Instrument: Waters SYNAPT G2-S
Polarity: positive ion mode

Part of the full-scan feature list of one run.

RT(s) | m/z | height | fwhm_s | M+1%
359 | 554.290 | 1.9e3 | 30 | -
359 | 754.057 | 1.9e3 | 30 | -
359 | 564.275 | 1.7e3 | 60 | -
359 | 357.210 | 1.7e3 | 73 | -
362 | 511.264 | 8.9e3 | 33 | -
362 | 681.350 | 5.6e3 | 42 | -
362 | 549.266 | 1.9e3 | 26 | -
362 | 529.274 | 1.8e3 | 25 | -
362 | 692.341 | 1.6e3 | 33 | -
362 | 643.316 | 1.6e3 | 46 | -
362 | 647.306 | 1.4e3 | 35 | -
362 | 612.281 | 1.3e3 | 39 | -
368 | 510.263 | 3.3e3 | 68 | -
368 | 517.269 | 1.9e3 | 25 | -
368 | 839.147 | 1.7e3 | 56 | -
368 | 831.135 | 1.7e3 | 33 | -
368 | 668.326 | 1.5e3 | 39 | -
371 | 708.352 | 7.7e3 | 12 | -
371 | 263.138 | 3.2e3 | 46 | -
371 | 530.269 | 2.6e3 | 47 | -
371 | 589.285 | 2.4e3 | 34 | -
371 | 512.769 | 2.4e3 | 34 | -
371 | 625.326 | 1.7e3 | 35 | -
376 | 494.014 | 1.2e4 | 22 | -
376 | 520.281 | 1.2e4 | 21 | -
376 | 493.763 | 1.1e4 | 17 | 70
376 | 573.309 | 4.4e3 | 21 | -
376 | 567.274 | 3.6e3 | 68 | -
376 | 653.310 | 2.1e3 | 30 | -
376 | 665.675 | 2.0e3 | 34 | -
376 | 301.074 | 1.4e3 | 34 | -
380 | 533.285 | 3.6e3 | 22 | -
380 | 624.315 | 3.5e3 | 39 | -
380 | 571.285 | 2.9e3 | 52 | -
380 | 839.403 | 2.8e3 | 63 | -
380 | 791.370 | 2.5e3 | 42 | -
380 | 631.315 | 1.9e3 | 60 | -
380 | 555.268 | 1.8e3 | 34 | -
380 | 413.264 | 1.6e3 | 114 | -
385 | 239.148 | 6.8e3 | 12 | -
385 | 658.342 | 4.9e3 | 17 | -
385 | 590.296 | 4.5e3 | 30 | -
385 | 134.090 | 2.8e3 | 21 | -
385 | 617.318 | 2.5e3 | 81 | -
385 | 602.293 | 1.4e3 | 42 | -
389 | 307.079 | 8.6e3 | 60 | 30
389 | 215.125 | 6.5e3 | 34 | -
389 | 303.107 | 6.4e3 | 56 | 23
389 | 147.077 | 4.1e3 | 26 | -
389 | 599.284 | 2.7e3 | 42 | -
389 | 713.318 | 2.2e3 | 34 | -
389 | 827.391 | 2.1e3 | 65 | -
389 | 651.330 | 2.0e3 | 37 | -
389 | 705.318 | 1.9e3 | 30 | -
389 | 844.651 | 1.8e3 | 60 | -
389 | 558.287 | 1.6e3 | 21 | -
389 | 696.337 | 1.3e3 | 39 | -
389 | 596.276 | 1.2e3 | 25 | -
392 | 832.408 | 7.5e3 | 30 | 41
392 | 581.286 | 6.4e3 | 25 | -
392 | 602.313 | 4.3e3 | 44 | -
392 | 459.252 | 3.3e3 | 21 | -
392 | 702.315 | 2.5e3 | 34 | -
392 | 744.371 | 2.4e3 | 39 | -
392 | 788.889 | 2.3e3 | 60 | -
392 | 584.300 | 2.3e3 | 42 | -
392 | 639.297 | 2.1e3 | 30 | -
392 | 840.402 | 2.0e3 | 46 | -
392 | 822.410 | 1.6e3 | 37 | -
392 | 833.393 | 1.6e3 | 60 | -
392 | 536.288 | 1.6e3 | 46 | -
392 | 548.271 | 1.5e3 | 60 | -
392 | 571.307 | 1.4e3 | 21 | -
397 | 433.246 | 1.2e4 | 16 | -
397 | 601.341 | 3.2e3 | 17 | -
397 | 642.297 | 2.5e3 | 56 | -
397 | 631.295 | 2.5e3 | 51 | -
397 | 774.387 | 2.5e3 | 42 | -
397 | 486.251 | 2.3e3 | 46 | -
397 | 632.298 | 2.1e3 | 81 | -
397 | 638.298 | 2.0e3 | 30 | -
397 | 681.333 | 1.9e3 | 25 | -
397 | 629.283 | 1.9e3 | 30 | -
397 | 705.344 | 1.7e3 | 56 | -
397 | 635.297 | 1.6e3 | 42 | -
401 | 580.298 | 4.9e3 | 44 | -
401 | 646.321 | 4.2e3 | 51 | -
401 | 133.061 | 3.8e3 | 81 | -
401 | 633.316 | 2.7e3 | 30 | -
401 | 759.727 | 2.6e3 | 21 | 107
401 | 793.355 | 2.3e3 | 21 | -
401 | 616.322 | 2.2e3 | 34 | -
406 | 527.756 | 8.6e3 | 17 | 65
406 | 504.276 | 8.3e3 | 14 | -
406 | 516.764 | 5.6e3 | 21 | -
406 | 782.041 | 3.2e3 | 21 | 74
406 | 692.327 | 2.9e3 | 51 | -
406 | 461.241 | 2.4e3 | 47 | -
406 | 539.279 | 2.4e3 | 21 | -
406 | 687.317 | 2.3e3 | 30 | -
406 | 680.331 | 2.3e3 | 60 | -
406 | 567.287 | 2.2e3 | 77 | -
406 | 805.401 | 2.2e3 | 30 | -
406 | 500.252 | 2.0e3 | 60 | -
406 | 712.811 | 1.6e3 | 25 | -
410 | 461.252 | 1.2e4 | 30 | -
410 | 620.307 | 4.6e3 | 77 | 43
410 | 844.902 | 2.4e3 | 65 | -
410 | 572.294 | 2.2e3 | 37 | -
410 | 829.402 | 2.1e3 | 25 | -
410 | 550.275 | 1.9e3 | 68 | -
410 | 770.355 | 1.9e3 | 51 | -
410 | 586.291 | 1.8e3 | 154 | -
410 | 649.324 | 1.7e3 | 63 | -
410 | 618.306 | 1.6e3 | 34 | -
410 | 774.365 | 1.6e3 | 65 | -
415 | 620.313 | 7.4e3 | 21 | -
415 | 653.282 | 7.1e3 | 34 | 58
415 | 778.625 | 5.0e3 | 21 | -
415 | 682.349 | 3.6e3 | 21 | -
415 | 589.297 | 3.0e3 | 42 | -
415 | 828.739 | 2.9e3 | 30 | -
415 | 720.352 | 2.8e3 | 63 | -
415 | 790.382 | 2.4e3 | 42 | -
415 | 783.372 | 2.4e3 | 35 | -
415 | 614.315 | 2.2e3 | 30 | -
415 | 137.988 | 2.0e3 | 262 | -
415 | 836.391 | 2.0e3 | 46 | -
415 | 587.283 | 2.0e3 | 46 | -
415 | 794.373 | 1.9e3 | 60 | -
415 | 770.383 | 1.4e3 | 21 | -
418 | 587.311 | 7.2e3 | 12 | -
418 | 744.360 | 4.0e3 | 30 | -
418 | 788.400 | 3.9e3 | 21 | -
418 | 763.381 | 3.7e3 | 42 | -
418 | 679.341 | 2.6e3 | 21 | -
418 | 655.312 | 2.5e3 | 21 | -
418 | 837.403 | 2.2e3 | 42 | -
418 | 634.319 | 2.1e3 | 35 | -
418 | 762.883 | 2.0e3 | 60 | -
418 | 740.359 | 2.0e3 | 68 | -
418 | 723.340 | 1.8e3 | 46 | -
418 | 654.314 | 1.8e3 | 34 | -
418 | 672.341 | 1.7e3 | 30 | -
422 | 630.922 | 1.0e4 | 16 | -
422 | 630.722 | 7.9e3 | 16 | -
422 | 630.523 | 5.9e3 | 16 | -
422 | 712.346 | 4.8e3 | 90 | -
422 | 631.326 | 3.0e3 | 34 | -
422 | 805.386 | 2.2e3 | 39 | -
422 | 815.391 | 2.2e3 | 21 | -
422 | 766.389 | 1.4e3 | 30 | -
427 | 712.356 | 6.5e3 | 30 | -
427 | 619.666 | 5.4e3 | 34 | -
427 | 661.324 | 4.7e3 | 34 | -
427 | 793.584 | 3.7e3 | 26 | -
427 | 620.001 | 2.8e3 | 30 | -
427 | 604.308 | 2.4e3 | 30 | -
427 | 602.296 | 2.2e3 | 21 | -
427 | 593.308 | 2.1e3 | 34 | -
427 | 692.344 | 1.7e3 | 42 | -
431 | 793.381 | 6.2e3 | 39 | -
431 | 563.283 | 4.9e3 | 39 | -
431 | 663.338 | 4.3e3 | 34 | -
431 | 720.360 | 3.2e3 | 30 | -
431 | 667.343 | 3.0e3 | 30 | -
431 | 731.355 | 2.6e3 | 26 | -
431 | 713.335 | 2.5e3 | 37 | -
431 | 747.382 | 2.3e3 | 17 | -
431 | 544.285 | 2.3e3 | 30 | -
431 | 652.324 | 2.1e3 | 39 | -
431 | 576.301 | 2.1e3 | 51 | -
431 | 707.337 | 1.9e3 | 46 | -
431 | 752.353 | 1.8e3 | 30 | -
436 | 302.195 | 9.6e3 | 17 | -
436 | 519.266 | 7.7e3 | 26 | -
436 | 763.368 | 7.6e3 | 51 | 39
436 | 681.347 | 6.4e3 | 42 | -
436 | 793.176 | 4.6e3 | 26 | -
436 | 638.333 | 4.0e3 | 30 | -
436 | 663.199 | 3.3e3 | 26 | -
436 | 755.562 | 3.2e3 | 22 | -
436 | 545.271 | 3.1e3 | 60 | -
436 | 667.307 | 2.8e3 | 25 | -
436 | 771.372 | 2.5e3 | 47 | -
436 | 793.573 | 2.5e3 | 42 | -
436 | 808.378 | 2.5e3 | 25 | -
436 | 798.384 | 2.4e3 | 26 | -
436 | 687.329 | 2.4e3 | 34 | -
436 | 590.297 | 2.4e3 | 21 | -
436 | 783.852 | 1.8e3 | 26 | -
440 | 709.372 | 9.1e3 | 25 | -
440 | 517.264 | 6.7e3 | 44 | -
440 | 491.763 | 5.7e3 | 46 | -
440 | 716.361 | 4.8e3 | 21 | -
440 | 792.980 | 4.4e3 | 30 | -
440 | 540.283 | 4.1e3 | 39 | -
440 | 681.490 | 3.6e3 | 22 | -
440 | 773.388 | 3.6e3 | 35 | -
440 | 690.347 | 3.3e3 | 47 | -
